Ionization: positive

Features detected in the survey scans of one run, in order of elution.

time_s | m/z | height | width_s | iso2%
1023 | 959.576 | 4.9e1 | 3 | -
1023 | 656.610 | 4.5e1 | 4 | -
1023 | 539.527 | 3.9e1 | 6 | -
1023 | 520.481 | 3.7e1 | 7 | -
1023 | 577.541 | 6.5e1 | 16 | -
1023 | 642.580 | 5.8e1 | 5 | -
1023 | 357.262 | 4.5e1 | 10 | -
1023 | 217.105 | 3.2e1 | 8 | -
1024 | 560.514 | 5.7e1 | 5 | -
1024 | 567.566 | 5.2e1 | 6 | -
1024 | 182.192 | 5.1e1 | 9 | -
1024 | 726.684 | 3.8e1 | 7 | -
1024 | 745.649 | 3.2e1 | 3 | -
1024 | 542.563 | 3.0e1 | 3 | -
1024 | 526.522 | 6.5e1 | 4 | -
1024 | 657.604 | 5.5e1 | 8 | -
1024 | 601.533 | 5.3e1 | 3 | -
1024 | 571.487 | 4.4e1 | 8 | -
1024 | 507.451 | 3.7e1 | 9 | -
1024 | 519.462 | 3.0e1 | 7 | -
1024 | 494.458 | 2.8e1 | 4 | -
1024 | 542.437 | 2.5e1 | 5 | -
1024 | 380.340 | 2.1e1 | 4 | -
1025 | 659.619 | 6.6e1 | 6 | -
1025 | 656.601 | 6.0e1 | 11 | -
1025 | 563.528 | 6.0e1 | 17 | -
1025 | 647.610 | 5.9e1 | 5 | -
1025 | 575.522 | 5.2e1 | 4 | -
1025 | 629.566 | 4.7e1 | 8 | -
1025 | 523.495 | 4.1e1 | 21 | -
1025 | 508.477 | 4.1e1 | 5 | -
1025 | 597.602 | 3.9e1 | 7 | -
1025 | 556.457 | 3.8e1 | 7 | -
1025 | 573.493 | 5.7e1 | 5 | -
1025 | 655.592 | 5.3e1 | 8 | -
1025 | 671.623 | 5.1e1 | 14 | -
1025 | 687.646 | 4.9e1 | 12 | -
1025 | 599.520 | 3.9e1 | 4 | -
1025 | 722.639 | 3.9e1 | 7 | -
1025 | 685.626 | 3.6e1 | 6 | -
1025 | 742.704 | 3.1e1 | 4 | -
1025 | 741.698 | 2.7e1 | 4 | -
1025 | 129.989 | 2.4e1 | 13 | -
1025 | 470.467 | 1.6e1 | 8 | -
1026 | 706.692 | 6.4e1 | 7 | -
1026 | 704.699 | 6.4e1 | 4 | -
1026 | 700.640 | 5.9e1 | 8 | -
1026 | 534.501 | 5.4e1 | 5 | -
1026 | 559.496 | 4.2e1 | 10 | -
1026 | 555.571 | 2.7e1 | 15 | -
1026 | 764.736 | 2.6e1 | 4 | -
1026 | 628.573 | 6.6e1 | 18 | -
1026 | 680.666 | 6.0e1 | 4 | -
1026 | 698.637 | 4.5e1 | 5 | -
1026 | 313.235 | 3.1e1 | 4 | -
1026 | 393.295 | 2.8e1 | 10 | -
1026 | 513.516 | 2.3e1 | 5 | -
1027 | 716.689 | 5.3e1 | 4 | -
1027 | 724.678 | 5.0e1 | 5 | -
1027 | 535.492 | 4.2e1 | 6 | -
1027 | 445.312 | 3.7e1 | 7 | -
1027 | 749.698 | 2.5e1 | 2 | -
1027 | 479.424 | 1.7e1 | 7 | -
1027 | 551.528 | 6.2e1 | 10 | -
1027 | 677.657 | 5.7e1 | 6 | -
1027 | 589.546 | 5.7e1 | 2 | -
1027 | 526.533 | 5.2e1 | 10 | -
1027 | 413.264 | 5.1e1 | 4 | -
1027 | 728.703 | 3.4e1 | 4 | -
1027 | 464.396 | 2.6e1 | 4 | -
1027 | 380.334 | 2.1e1 | 3 | -
1027 | 111.017 | 1.6e1 | 8 | -
1028 | 553.542 | 5.5e1 | 13 | -
1028 | 407.329 | 2.3e1 | 5 | -
1028 | 665.677 | 5.6e1 | 3 | -
1028 | 584.604 | 3.0e1 | 5 | -
1028 | 452.394 | 2.6e1 | 11 | -
1028 | 526.423 | 2.3e1 | 3 | -
1029 | 498.494 | 2.8e1 | 5 | -
1029 | 739.698 | 2.3e1 | 4 | -
1029 | 718.703 | 5.3e1 | 10 | -
1029 | 572.496 | 3.9e1 | 3 | -
1029 | 570.467 | 3.8e1 | 6 | -
1029 | 429.314 | 3.6e1 | 3 | -
1029 | 702.421 | 2.8e1 | 6 | -
1029 | 475.396 | 2.1e1 | 4 | -
1029 | 136.021 | 2.1e1 | 4 | -
1029 | 408.356 | 1.9e1 | 4 | -
1030 | 704.688 | 6.3e1 | 9 | -
1030 | 659.623 | 5.1e1 | 3 | -
1030 | 615.551 | 4.8e1 | 3 | -
1030 | 729.641 | 3.3e1 | 4 | -
1030 | 511.497 | 2.7e1 | 6 | -
1030 | 226.953 | 1.6e1 | 5 | -
1030 | 170.097 | 1.2e1 | 4 | -
1030 | 642.589 | 5.9e1 | 5 | -
1030 | 524.502 | 5.6e1 | 3 | -
1030 | 749.539 | 5.3e1 | 5 | -
1030 | 643.585 | 5.1e1 | 11 | -
1030 | 701.659 | 3.8e1 | 4 | -
1030 | 515.412 | 1.7e1 | 3 | -
1031 | 419.314 | 5.6e1 | 5 | -
1031 | 667.668 | 3.3e1 | 5 | -
1031 | 371.282 | 2.9e1 | 4 | -
1031 | 1347.880 | 2.7e1 | 3 | -
1031 | 518.454 | 2.6e1 | 4 | -
1031 | 775.564 | 2.5e1 | 6 | -
1031 | 573.505 | 5.7e1 | 13 | -
1031 | 701.420 | 5.6e1 | 5 | -
1031 | 679.665 | 5.5e1 | 3 | -
1031 | 844.632 | 4.8e1 | 7 | -
1031 | 441.300 | 4.4e1 | 4 | -
1031 | 525.518 | 3.1e1 | 9 | -
1031 | 731.495 | 3.0e1 | 5 | -
1032 | 645.601 | 5.7e1 | 10 | -
1032 | 182.191 | 5.5e1 | 4 | -
1032 | 539.522 | 4.3e1 | 4 | -
1032 | 705.523 | 3.6e1 | 9 | -
1032 | 528.430 | 3.5e1 | 6 | -
1032 | 707.506 | 3.3e1 | 6 | -
1032 | 440.368 | 2.3e1 | 6 | -
1032 | 394.336 | 2.2e1 | 4 | -
1033 | 744.724 | 4.5e1 | 4 | -
1033 | 613.546 | 3.8e1 | 2 | -
1033 | 102.128 | 3.5e1 | 24 | -
1033 | 575.402 | 2.8e1 | 4 | -
1033 | 570.592 | 4.0e1 | 10 | -
1033 | 521.473 | 3.2e1 | 10 | -
1033 | 597.510 | 3.2e1 | 5 | -
1033 | 711.693 | 2.5e1 | 3 | -
1033 | 501.405 | 1.7e1 | 5 | -
1033 | 136.020 | 1.3e1 | 9 | -
1034 | 540.536 | 5.0e1 | 3 | -
1034 | 585.507 | 4.1e1 | 9 | -
1034 | 681.699 | 2.7e1 | 5 | -
1034 | 452.404 | 2.5e1 | 4 | -
1034 | 541.422 | 1.2e1 | 5 | -
1034 | 696.657 | 6.3e1 | 15 | -
1034 | 512.503 | 4.6e1 | 6 | -
1034 | 611.515 | 3.7e1 | 3 | -
1034 | 639.654 | 3.4e1 | 6 | -
1034 | 385.297 | 3.2e1 | 6 | -
1034 | 713.658 | 3.1e1 | 4 | -
1034 | 541.548 | 3.0e1 | 5 | -
1034 | 450.404 | 1.4e1 | 5 | -
1035 | 663.649 | 6.2e1 | 9 | -
1035 | 600.544 | 6.2e1 | 4 | -
1035 | 614.540 | 5.7e1 | 4 | -
1035 | 730.677 | 4.7e1 | 6 | -
1035 | 549.506 | 4.7e1 | 6 | -
1035 | 583.591 | 3.8e1 | 4 | -
1035 | 655.593 | 3.5e1 | 5 | -
1035 | 557.476 | 2.6e1 | 5 | -
1035 | 551.531 | 6.1e1 | 3 | -
1035 | 651.643 | 5.9e1 | 3 | -
1035 | 718.685 | 5.7e1 | 8 | -
1035 | 615.556 | 5.0e1 | 4 | -
1035 | 547.493 | 4.8e1 | 8 | -
1035 | 413.276 | 3.9e1 | 3 | -
1035 | 569.573 | 3.5e1 | 3 | -
1035 | 481.446 | 2.4e1 | 9 | -
1035 | 516.443 | 2.2e1 | 3 | -
1036 | 657.600 | 6.1e1 | 12 | -
1036 | 589.547 | 5.5e1 | 5 | -
1036 | 597.615 | 3.8e1 | 9 | -
1036 | 509.482 | 3.7e1 | 5 | -
1036 | 504.438 | 3.6e1 | 5 | -
1036 | 543.453 | 3.4e1 | 4 | -
1036 | 371.272 | 3.2e1 | 4 | -
1036 | 542.553 | 3.1e1 | 4 | -
1036 | 415.295 | 2.5e1 | 4 | -
1036 | 380.333 | 2.3e1 | 13 | -
1036 | 399.311 | 4.8e1 | 7 | -
1036 | 443.339 | 4.7e1 | 9 | -
1036 | 421.342 | 2.9e1 | 6 | -
1037 | 575.518 | 5.5e1 | 8 | -
1037 | 357.264 | 4.6e1 | 7 | -
1037 | 506.467 | 3.9e1 | 10 | -
1037 | 532.483 | 3.3e1 | 7 | -
1037 | 494.474 | 2.6e1 | 5 | -
1037 | 129.993 | 1.9e1 | 4 | -
1037 | 554.549 | 6.6e1 | 5 | -
1037 | 572.514 | 3.7e1 | 3 | -
1037 | 102.129 | 3.7e1 | 15 | -
1037 | 484.473 | 3.1e1 | 5 | -
1037 | 725.664 | 2.9e1 | 13 | -
1037 | 514.526 | 2.2e1 | 5 | -
1037 | 336.310 | 1.3e1 | 5 | -
1038 | 614.551 | 6.6e1 | 3 | -
1038 | 698.656 | 5.9e1 | 4 | -
1038 | 567.563 | 5.5e1 | 11 | -
1038 | 441.298 | 3.9e1 | 6 | -
1038 | 406.334 | 3.5e1 | 10 | -
1038 | 731.552 | 1.4e1 | 3 | -
1038 | 549.509 | 5.2e1 | 5 | -
1038 | 487.364 | 4.1e1 | 6 | -
1038 | 585.496 | 3.9e1 | 6 | -
1038 | 445.322 | 3.6e1 | 16 | -
1038 | 505.444 | 3.1e1 | 4 | -
1038 | 273.166 | 2.7e1 | 10 | -
1038 | 794.699 | 1.8e1 | 6 | -
1039 | 629.568 | 5.7e1 | 10 | -
1039 | 665.653 | 5.7e1 | 8 | -
1039 | 533.481 | 4.1e1 | 7 | -
1039 | 519.455 | 3.8e1 | 13 | -
1039 | 570.592 | 3.8e1 | 5 | -
1039 | 518.460 | 3.2e1 | 5 | -
1039 | 534.504 | 4.9e1 | 9 | -
1039 | 575.528 | 4.7e1 | 5 | -
1039 | 558.496 | 4.4e1 | 5 | -
1039 | 525.512 | 3.9e1 | 3 | -
1039 | 713.652 | 2.6e1 | 3 | -
1040 | 102.094 | 3.8e1 | 4 | -
1040 | 749.703 | 3.3e1 | 6 | -
1040 | 129.986 | 2.3e1 | 5 | -
1040 | 540.541 | 6.5e1 | 5 | -
1040 | 577.544 | 6.3e1 | 5 | -
1040 | 659.615 | 6.0e1 | 6 | -
1040 | 560.511 | 5.8e1 | 10 | -
1040 | 709.513 | 5.0e1 | 3 | -
1040 | 523.491 | 4.5e1 | 8 | -
1040 | 742.478 | 2.3e1 | 5 | -
1040 | 686.438 | 2.2e1 | 3 | -
1040 | 170.101 | 1.5e1 | 4 | -
1041 | 658.619 | 6.5e1 | 5 | -
1041 | 603.563 | 6.5e1 | 5 | -
1041 | 561.498 | 5.2e1 | 8 | -
1041 | 663.467 | 5.2e1 | 8 | -
1041 | 611.619 | 4.7e1 | 7 | -
1041 | 599.520 | 4.4e1 | 4 | -
1041 | 569.592 | 2.6e1 | 4 | -
1041 | 563.531 | 6.1e1 | 7 | -
1041 | 182.192 | 5.9e1 | 7 | -
1041 | 508.480 | 4.8e1 | 14 | -
1041 | 691.687 | 3.9e1 | 7 | -
1041 | 452.399 | 2.5e1 | 7 | -
1042 | 645.594 | 6.2e1 | 4 | -
1042 | 600.543 | 5.9e1 | 7 | -
1042 | 526.524 | 5.9e1 | 8 | -
1042 | 661.641 | 5.8e1 | 5 | -
1042 | 730.693 | 5.4e1 | 9 | -
1042 | 487.372 | 3.6e1 | 9 | -
1042 | 733.715 | 3.0e1 | 7 | -
1042 | 112.086 | 1.7e1 | 8 | -
1042 | 136.025 | 1.7e1 | 6 | -
1042 | 158.968 | 1.5e1 | 3 | -
1042 | 720.705 | 6.0e1 | 9 | -
1042 | 532.477 | 4.1e1 | 6 | -
1042 | 725.679 | 3.5e1 | 7 | -
1042 | 714.582 | 2.5e1 | 5 | -
1042 | 424.371 | 2.4e1 | 5 | -
1042 | 476.415 | 1.5e1 | 5 | -
1043 | 614.541 | 6.6e1 | 5 | -
1043 | 700.659 | 5.9e1 | 8 | -
1043 | 561.512 | 5.7e1 | 6 | -
1043 | 527.535 | 2.2e1 | 4 | -
1043 | 788.765 | 2.2e1 | 5 | -
1043 | 495.452 | 2.1e1 | 5 | -
1043 | 510.497 | 5.9e1 | 7 | -
1043 | 719.556 | 3.3e1 | 5 | -
1043 | 505.438 | 2.5e1 | 7 | -
1043 | 533.363 | 2.3e1 | 4 | -
1043 | 402.283 | 1.3e1 | 7 | -
1044 | 589.541 | 5.8e1 | 2 | -
1044 | 671.611 | 5.2e1 | 11 | -
1044 | 533.478 | 4.5e1 | 3 | -
1044 | 535.500 | 4.1e1 | 8 | -
1044 | 146.980 | 3.7e1 | 7 | -
1044 | 385.297 | 3.2e1 | 4 | -
1044 | 557.462 | 3.2e1 | 6 | -
1044 | 493.446 | 2.8e1 | 8 | -
1044 | 313.242 | 2.6e1 | 4 | -
1044 | 527.434 | 2.6e1 | 5 | -
1044 | 611.503 | 2.2e1 | 8 | -
1044 | 485.381 | 1.4e1 | 4 | -
1044 | 672.623 | 6.4e1 | 4 | -
1044 | 670.627 | 5.5e1 | 5 | -
1044 | 507.460 | 3.4e1 | 8 | -
1045 | 563.527 | 5.8e1 | 16 | -
1045 | 720.691 | 5.4e1 | 5 | -
1045 | 748.730 | 5.1e1 | 4 | -
1045 | 512.513 | 4.4e1 | 17 | -
1045 | 686.450 | 2.7e1 | 4 | -
1045 | 677.664 | 5.2e1 | 5 | -
1045 | 559.489 | 4.6e1 | 4 | -
1045 | 520.483 | 4.5e1 | 8 | -
1045 | 537.509 | 4.4e1 | 9 | -
1045 | 584.607 | 3.9e1 | 5 | -
1045 | 611.637 | 3.7e1 | 5 | -
1045 | 371.272 | 2.3e1 | 5 | -
1045 | 489.412 | 2.3e1 | 4 | -
1046 | 549.502 | 5.5e1 | 3 | -
1046 | 546.487 | 4.6e1 | 4 | -
1046 | 732.724 | 4.5e1 | 8 | -
1046 | 553.546 | 4.5e1 | 3 | -
1046 | 749.720 | 3.5e1 | 5 | -
1046 | 731.665 | 3.3e1 | 4 | -
1046 | 518.465 | 3.1e1 | 5 | -
1046 | 482.457 | 2.7e1 | 4 | -
1046 | 158.961 | 1.7e1 | 6 | -
1046 | 569.574 | 3.3e1 | 8 | -
1046 | 413.275 | 3.0e1 | 5 | -
1046 | 528.416 | 2.9e1 | 6 | -
1046 | 927.252 | 1.3e1 | 5 | -
1047 | 704.685 | 6.2e1 | 6 | -
1047 | 575.513 | 6.0e1 | 3 | -
1047 | 716.685 | 5.3e1 | 7 | -
1047 | 498.492 | 3.0e1 | 7 | -
1047 | 729.672 | 2.6e1 | 5 | -
1047 | 753.401 | 2.4e1 | 2 | -
1047 | 124.086 | 1.5e1 | 8 | -
1047 | 669.620 | 4.5e1 | 3 | -
1047 | 627.561 | 4.0e1 | 4 | -
1047 | 542.556 | 3.0e1 | 3 | -
1047 | 745.681 | 2.6e1 | 4 | -
1047 | 775.734 | 2.5e1 | 4 | -
1047 | 753.702 | 1.7e1 | 4 | -
1048 | 573.502 | 5.1e1 | 4 | -
1048 | 718.686 | 5.0e1 | 3 | -
1048 | 478.426 | 2.3e1 | 8 | -
1048 | 500.517 | 1.6e1 | 4 | -
1048 | 675.651 | 5.8e1 | 12 | -
1048 | 764.532 | 4.6e1 | 4 | -
1048 | 689.663 | 4.5e1 | 4 | -
1048 | 547.498 | 4.4e1 | 12 | -
1048 | 559.496 | 3.7e1 | 9 | -
1048 | 158.967 | 2.1e1 | 7 | -
1048 | 637.496 | 1.5e1 | 5 | -
1048 | 844.647 | 9.1e0 | 4 | -
1049 | 690.669 | 6.5e1 | 5 | -
1049 | 562.523 | 6.4e1 | 4 | -
1049 | 508.486 | 5.2e1 | 8 | -
1049 | 685.618 | 4.2e1 | 5 | -
1049 | 612.528 | 3.6e1 | 6 | -
1049 | 507.470 | 3.2e1 | 4 | -
1049 | 506.467 | 3.2e1 | 4 | -
1049 | 499.388 | 1.1e1 | 6 | -
1049 | 406.325 | 3.0e1 | 4 | -
1049 | 556.573 | 3.0e1 | 5 | -
1049 | 530.467 | 2.5e1 | 11 | -
1049 | 777.722 | 1.6e1 | 5 | -
1050 | 577.538 | 6.3e1 | 12 | -
1050 | 526.534 | 5.6e1 | 7 | -
1050 | 673.622 | 5.5e1 | 7 | -
1050 | 683.632 | 5.3e1 | 4 | -
1050 | 707.668 | 3.9e1 | 5 | -
1050 | 129.989 | 3.1e1 | 5 | -
1050 | 401.293 | 3.1e1 | 2 | -
1050 | 136.024 | 1.8e1 | 7 | -
1050 | 182.189 | 5.1e1 | 3 | -
1050 | 586.521 | 5.0e1 | 8 | -
1050 | 559.482 | 4.5e1 | 5 | -
1050 | 521.477 | 3.7e1 | 14 | -
1050 | 726.699 | 3.7e1 | 5 | -
1050 | 359.237 | 1.4e1 | 3 | -
1051 | 706.700 | 6.5e1 | 4 | -
1051 | 560.508 | 6.5e1 | 10 | -
1051 | 539.533 | 4.1e1 | 18 | -
1051 | 763.511 | 3.6e1 | 4 | -
1051 | 659.607 | 6.2e1 | 7 | -
1051 | 718.697 | 6.0e1 | 3 | -
1051 | 553.547 | 4.4e1 | 5 | -
1051 | 533.471 | 4.3e1 | 7 | -
1051 | 443.324 | 4.2e1 | 4 | -
1051 | 505.437 | 2.9e1 | 5 | -
1052 | 628.571 | 6.2e1 | 6 | -
1052 | 572.500 | 5.1e1 | 9 | -
1052 | 484.486 | 2.8e1 | 6 | -
1052 | 381.344 | 1.1e1 | 3 | -
1052 | 686.650 | 6.4e1 | 6 | -
1052 | 670.611 | 6.0e1 | 9 | -
1052 | 687.647 | 5.1e1 | 3 | -
1052 | 699.624 | 5.1e1 | 6 | -
1052 | 535.487 | 3.8e1 | 7 | -
1053 | 680.681 | 6.6e1 | 8 | -
1053 | 551.529 | 6.3e1 | 13 | -
1053 | 561.503 | 6.1e1 | 9 | -
1053 | 548.512 | 5.9e1 | 7 | -
1053 | 522.498 | 5.7e1 | 22 | -
1053 | 684.622 | 5.6e1 | 5 | -
1053 | 736.716 | 4.9e1 | 5 | -
1053 | 545.474 | 4.5e1 | 20 | -
1053 | 764.545 | 4.4e1 | 7 | -
1053 | 573.492 | 4.2e1 | 5 | -
1053 | 520.479 | 4.1e1 | 8 | -
1053 | 697.641 | 4.0e1 | 3 | -
1053 | 493.458 | 2.9e1 | 6 | -
1053 | 536.514 | 6.6e1 | 8 | -
1053 | 615.548 | 6.1e1 | 10 | -
1053 | 546.501 | 3.8e1 | 6 | -
1053 | 497.475 | 1.9e1 | 4 | -
1054 | 708.720 | 4.7e1 | 4 | -
1054 | 663.461 | 3.5e1 | 9 | -
1054 | 542.564 | 2.9e1 | 7 | -
1054 | 494.455 | 2.3e1 | 4 | -
1054 | 700.657 | 6.5e1 | 4 | -
1054 | 561.509 | 4.3e1 | 6 | -
1054 | 555.456 | 2.2e1 | 5 | -
1055 | 673.644 | 4.3e1 | 6 | -
1055 | 597.605 | 3.4e1 | 4 | -
